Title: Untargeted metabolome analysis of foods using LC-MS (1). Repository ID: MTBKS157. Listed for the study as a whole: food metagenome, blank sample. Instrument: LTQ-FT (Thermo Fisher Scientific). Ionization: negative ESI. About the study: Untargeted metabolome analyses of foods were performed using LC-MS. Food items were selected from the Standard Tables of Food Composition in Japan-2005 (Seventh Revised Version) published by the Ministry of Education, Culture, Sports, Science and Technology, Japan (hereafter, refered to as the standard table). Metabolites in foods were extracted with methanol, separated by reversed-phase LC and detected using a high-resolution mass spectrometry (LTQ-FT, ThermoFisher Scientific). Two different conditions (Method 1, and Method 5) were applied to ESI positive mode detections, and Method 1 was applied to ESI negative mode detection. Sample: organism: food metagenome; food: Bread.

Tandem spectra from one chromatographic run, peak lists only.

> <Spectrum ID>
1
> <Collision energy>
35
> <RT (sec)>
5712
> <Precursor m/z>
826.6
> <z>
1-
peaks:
766.5; 808
767.6; 999

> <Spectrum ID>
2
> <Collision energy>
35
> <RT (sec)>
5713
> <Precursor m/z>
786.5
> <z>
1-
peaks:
283.3; 74
415.3; 39
417.3; 37
419.4; 134
437.4; 36
699.5; 999

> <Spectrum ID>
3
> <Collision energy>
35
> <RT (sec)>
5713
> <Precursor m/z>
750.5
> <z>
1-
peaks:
689.6; 239
690.5; 999

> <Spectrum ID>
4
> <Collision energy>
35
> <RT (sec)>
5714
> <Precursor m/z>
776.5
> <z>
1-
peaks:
677.2; 86
717.3; 999

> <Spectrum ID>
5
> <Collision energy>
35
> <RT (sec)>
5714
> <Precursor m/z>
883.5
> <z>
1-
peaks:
281.2; 518
283.4; 814
297.0; 214
303.4; 182
417.3; 434
419.4; 452
579.3; 999
581.4; 718
597.4; 243
599.4; 549

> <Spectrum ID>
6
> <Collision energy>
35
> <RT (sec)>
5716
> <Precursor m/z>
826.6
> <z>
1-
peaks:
766.0; 85
766.6; 999

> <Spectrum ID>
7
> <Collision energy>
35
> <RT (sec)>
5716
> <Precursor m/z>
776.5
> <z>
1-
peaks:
677.3; 48
689.5; 34
716.5; 299
717.6; 999

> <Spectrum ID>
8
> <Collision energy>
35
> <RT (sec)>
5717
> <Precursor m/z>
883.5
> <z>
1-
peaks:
281.4; 725
283.3; 689
303.3; 269
417.2; 462
419.2; 652
579.4; 695
581.3; 999
597.4; 368
599.4; 552
601.6; 261

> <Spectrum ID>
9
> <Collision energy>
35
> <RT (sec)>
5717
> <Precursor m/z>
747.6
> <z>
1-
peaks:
661.4; 88
687.5; 93
688.7; 999

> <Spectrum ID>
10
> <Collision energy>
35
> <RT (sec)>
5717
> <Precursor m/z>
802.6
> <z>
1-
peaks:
714.4; 39
742.5; 999

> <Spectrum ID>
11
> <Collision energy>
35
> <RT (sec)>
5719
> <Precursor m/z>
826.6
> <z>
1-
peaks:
766.5; 999

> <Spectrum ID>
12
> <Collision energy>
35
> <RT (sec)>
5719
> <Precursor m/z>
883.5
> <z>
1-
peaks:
281.2; 999
283.3; 961
297.1; 350
417.2; 472
419.3; 678
579.3; 802
581.4; 673
597.5; 302
599.4; 369
601.4; 196

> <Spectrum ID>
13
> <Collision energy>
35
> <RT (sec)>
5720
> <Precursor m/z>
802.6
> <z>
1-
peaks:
741.4; 43
742.4; 999
744.6; 31

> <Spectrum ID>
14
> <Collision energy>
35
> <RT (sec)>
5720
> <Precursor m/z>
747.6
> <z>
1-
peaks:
661.5; 84
687.6; 172
688.6; 999
733.7; 38

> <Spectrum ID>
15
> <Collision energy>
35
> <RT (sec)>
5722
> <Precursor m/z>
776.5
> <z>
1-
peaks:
688.5; 31
716.5; 999

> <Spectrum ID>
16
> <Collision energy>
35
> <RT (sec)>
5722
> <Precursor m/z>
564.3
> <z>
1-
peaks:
504.3; 999

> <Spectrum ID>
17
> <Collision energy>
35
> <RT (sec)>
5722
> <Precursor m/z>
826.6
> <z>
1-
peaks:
766.4; 999

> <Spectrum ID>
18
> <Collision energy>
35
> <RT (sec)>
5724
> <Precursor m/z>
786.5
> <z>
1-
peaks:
279.3; 32
283.3; 69
415.3; 57
417.3; 41
419.3; 185
420.4; 61
437.3; 45
456.3; 35
699.5; 999
700.4; 806

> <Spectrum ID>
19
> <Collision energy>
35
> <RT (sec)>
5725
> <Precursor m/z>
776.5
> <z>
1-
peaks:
688.4; 45
716.5; 999

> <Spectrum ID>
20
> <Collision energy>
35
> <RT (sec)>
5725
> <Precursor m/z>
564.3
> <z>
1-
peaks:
504.3; 999

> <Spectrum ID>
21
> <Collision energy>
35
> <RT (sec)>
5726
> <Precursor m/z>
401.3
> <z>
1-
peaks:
191.0; 207
227.2; 899
321.4; 218
355.6; 214
356.4; 379
357.4; 339
365.3; 195
382.4; 197
383.4; 999
395.2; 402

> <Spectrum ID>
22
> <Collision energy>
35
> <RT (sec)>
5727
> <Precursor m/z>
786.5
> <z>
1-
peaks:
283.4; 72
415.3; 45
417.3; 45
419.3; 159
420.3; 46
437.3; 36
699.5; 999
700.5; 521

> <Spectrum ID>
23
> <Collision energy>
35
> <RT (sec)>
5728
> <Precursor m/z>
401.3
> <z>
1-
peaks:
117.0; 182
151.0; 189
227.1; 509
300.3; 102
301.1; 100
341.5; 123
356.1; 164
357.3; 379
382.6; 435
383.4; 999

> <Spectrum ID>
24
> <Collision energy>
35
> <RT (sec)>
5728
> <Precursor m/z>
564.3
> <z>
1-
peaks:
504.3; 999

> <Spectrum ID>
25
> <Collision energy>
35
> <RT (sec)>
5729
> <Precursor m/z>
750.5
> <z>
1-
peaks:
690.7; 214
691.6; 999
701.5; 32

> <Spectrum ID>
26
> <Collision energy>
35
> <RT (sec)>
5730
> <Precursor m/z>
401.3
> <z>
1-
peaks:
151.2; 108
155.1; 46
191.1; 43
226.7; 131
227.3; 373
341.2; 57
356.3; 67
357.0; 107
383.4; 999
397.2; 75

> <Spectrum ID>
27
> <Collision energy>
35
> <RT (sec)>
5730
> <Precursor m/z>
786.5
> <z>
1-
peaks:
283.2; 63
415.3; 37
417.3; 40
419.3; 157
420.4; 34
437.4; 50
699.4; 999
700.4; 338

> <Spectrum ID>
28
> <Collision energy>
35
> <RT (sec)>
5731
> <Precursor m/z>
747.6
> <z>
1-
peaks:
687.5; 999

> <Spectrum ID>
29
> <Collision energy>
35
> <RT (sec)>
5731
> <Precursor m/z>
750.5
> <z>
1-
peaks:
691.3; 999
691.9; 209

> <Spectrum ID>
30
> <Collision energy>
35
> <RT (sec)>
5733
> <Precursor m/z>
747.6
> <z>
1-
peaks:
687.6; 999

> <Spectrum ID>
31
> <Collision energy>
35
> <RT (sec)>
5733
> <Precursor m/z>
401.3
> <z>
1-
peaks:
227.6; 392
284.4; 266
294.3; 140
339.2; 515
358.1; 314
358.7; 390
363.3; 178
383.3; 476
384.5; 999
395.3; 157

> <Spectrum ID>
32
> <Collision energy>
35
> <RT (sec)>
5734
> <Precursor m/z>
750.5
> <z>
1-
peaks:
690.9; 263
691.6; 999
701.6; 64

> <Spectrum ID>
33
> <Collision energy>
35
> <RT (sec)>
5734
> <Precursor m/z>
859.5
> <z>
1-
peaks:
279.4; 197
281.3; 575
297.0; 164
415.3; 150
417.4; 372
419.2; 105
577.3; 194
579.4; 999
595.4; 103
597.4; 303

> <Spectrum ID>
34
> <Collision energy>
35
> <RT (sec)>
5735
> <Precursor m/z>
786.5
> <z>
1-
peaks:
283.3; 58
415.4; 42
417.4; 48
419.4; 161
437.4; 39
456.3; 34
699.4; 999

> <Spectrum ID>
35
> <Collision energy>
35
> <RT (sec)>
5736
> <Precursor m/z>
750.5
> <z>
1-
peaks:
690.4; 999

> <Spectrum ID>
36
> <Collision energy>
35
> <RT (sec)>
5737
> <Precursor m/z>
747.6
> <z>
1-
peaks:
687.6; 999

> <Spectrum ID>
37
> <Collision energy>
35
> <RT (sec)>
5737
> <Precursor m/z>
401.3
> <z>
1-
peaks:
204.1; 245
207.2; 303
227.2; 254
228.3; 823
310.0; 323
358.0; 305
383.4; 999
384.4; 763
385.4; 374
397.0; 302

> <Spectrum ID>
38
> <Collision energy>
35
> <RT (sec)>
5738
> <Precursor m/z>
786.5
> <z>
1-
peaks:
283.3; 64
417.4; 42
419.3; 152
437.4; 43
699.4; 999

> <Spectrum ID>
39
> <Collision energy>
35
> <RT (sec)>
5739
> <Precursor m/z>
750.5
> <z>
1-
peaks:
690.0; 451
690.6; 999

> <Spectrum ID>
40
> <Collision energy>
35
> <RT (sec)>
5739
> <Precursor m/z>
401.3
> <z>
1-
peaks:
151.0; 461
227.2; 328
228.3; 565
241.3; 332
330.6; 508
341.4; 212
358.3; 291
366.3; 999
383.5; 807
384.3; 742

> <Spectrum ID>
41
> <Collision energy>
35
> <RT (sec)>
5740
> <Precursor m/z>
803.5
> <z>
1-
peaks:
277.3; 56
281.2; 142
603.4; 80
616.3; 48
703.1; 99
729.5; 59
742.5; 872
743.5; 999
759.5; 47
784.8; 50

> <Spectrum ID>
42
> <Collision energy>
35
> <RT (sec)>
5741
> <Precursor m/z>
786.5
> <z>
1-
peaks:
283.4; 62
419.3; 161
437.4; 32
699.4; 999

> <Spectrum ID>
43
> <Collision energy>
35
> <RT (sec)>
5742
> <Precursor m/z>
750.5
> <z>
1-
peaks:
689.7; 175
690.4; 999

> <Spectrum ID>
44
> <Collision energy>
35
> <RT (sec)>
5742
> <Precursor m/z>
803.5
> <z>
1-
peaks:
281.4; 66
419.2; 36
429.5; 31
603.2; 50
703.3; 36
742.5; 801
743.6; 999
753.5; 51
785.5; 97

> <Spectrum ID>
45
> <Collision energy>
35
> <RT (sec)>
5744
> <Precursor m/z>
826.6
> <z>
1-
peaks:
766.5; 999

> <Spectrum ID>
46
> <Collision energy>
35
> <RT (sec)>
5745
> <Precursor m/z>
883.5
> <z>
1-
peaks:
281.3; 569
283.3; 687
297.2; 256
417.4; 527
419.3; 504
579.3; 999
581.3; 946
597.5; 278
599.3; 377
601.2; 199

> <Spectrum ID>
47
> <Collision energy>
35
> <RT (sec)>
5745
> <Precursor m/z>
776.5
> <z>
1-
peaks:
255.3; 121
403.0; 38
503.2; 33
577.1; 102
677.3; 545
716.5; 863
717.5; 999

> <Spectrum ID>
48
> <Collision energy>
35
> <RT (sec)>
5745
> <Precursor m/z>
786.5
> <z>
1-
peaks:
283.5; 41
284.3; 46
418.6; 41
419.5; 121
420.3; 146
458.3; 71
699.6; 183
700.5; 856
701.5; 999
728.3; 49

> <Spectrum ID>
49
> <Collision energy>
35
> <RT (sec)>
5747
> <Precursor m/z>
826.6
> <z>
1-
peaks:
766.5; 999

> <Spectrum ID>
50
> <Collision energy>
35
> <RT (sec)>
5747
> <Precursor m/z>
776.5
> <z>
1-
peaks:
247.1; 52
255.2; 154
503.3; 32
577.1; 168
677.3; 628
716.5; 747
717.6; 999

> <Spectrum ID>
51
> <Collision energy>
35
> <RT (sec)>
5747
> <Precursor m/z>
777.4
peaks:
677.3; 103
716.5; 999
717.5; 76

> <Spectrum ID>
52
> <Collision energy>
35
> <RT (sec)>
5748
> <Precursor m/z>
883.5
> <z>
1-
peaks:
281.3; 835
283.3; 811
297.2; 295
417.2; 738
419.3; 959
579.4; 999
581.3; 966
597.4; 569
599.4; 673
601.3; 185

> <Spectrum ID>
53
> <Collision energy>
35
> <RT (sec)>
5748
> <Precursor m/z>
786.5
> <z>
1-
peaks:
283.3; 32
284.4; 33
416.2; 32
417.3; 38
419.3; 86
420.4; 87
699.4; 109
700.4; 999
701.5; 420

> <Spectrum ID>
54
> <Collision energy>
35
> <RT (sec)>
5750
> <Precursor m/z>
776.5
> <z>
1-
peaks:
688.4; 38
716.4; 999

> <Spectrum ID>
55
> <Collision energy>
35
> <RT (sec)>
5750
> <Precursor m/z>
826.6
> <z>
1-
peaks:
766.5; 999

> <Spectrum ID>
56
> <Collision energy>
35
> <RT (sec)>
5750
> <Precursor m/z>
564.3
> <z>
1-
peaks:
504.3; 999

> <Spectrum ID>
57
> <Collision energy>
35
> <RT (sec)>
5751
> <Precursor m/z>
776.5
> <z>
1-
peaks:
247.1; 32
255.3; 162
503.3; 37
577.0; 140
677.3; 632
716.4; 999
717.5; 910

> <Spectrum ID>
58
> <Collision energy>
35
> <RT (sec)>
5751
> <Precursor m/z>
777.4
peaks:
677.3; 135
716.4; 999
717.6; 117

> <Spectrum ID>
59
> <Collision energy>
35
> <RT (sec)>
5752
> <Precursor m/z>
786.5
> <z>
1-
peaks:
279.3; 35
283.3; 84
415.3; 36
417.3; 42
419.3; 160
420.3; 47
437.3; 44
456.3; 31
699.5; 999
700.4; 527

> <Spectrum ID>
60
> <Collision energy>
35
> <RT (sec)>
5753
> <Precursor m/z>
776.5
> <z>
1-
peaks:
688.3; 54
716.0; 100
716.6; 999
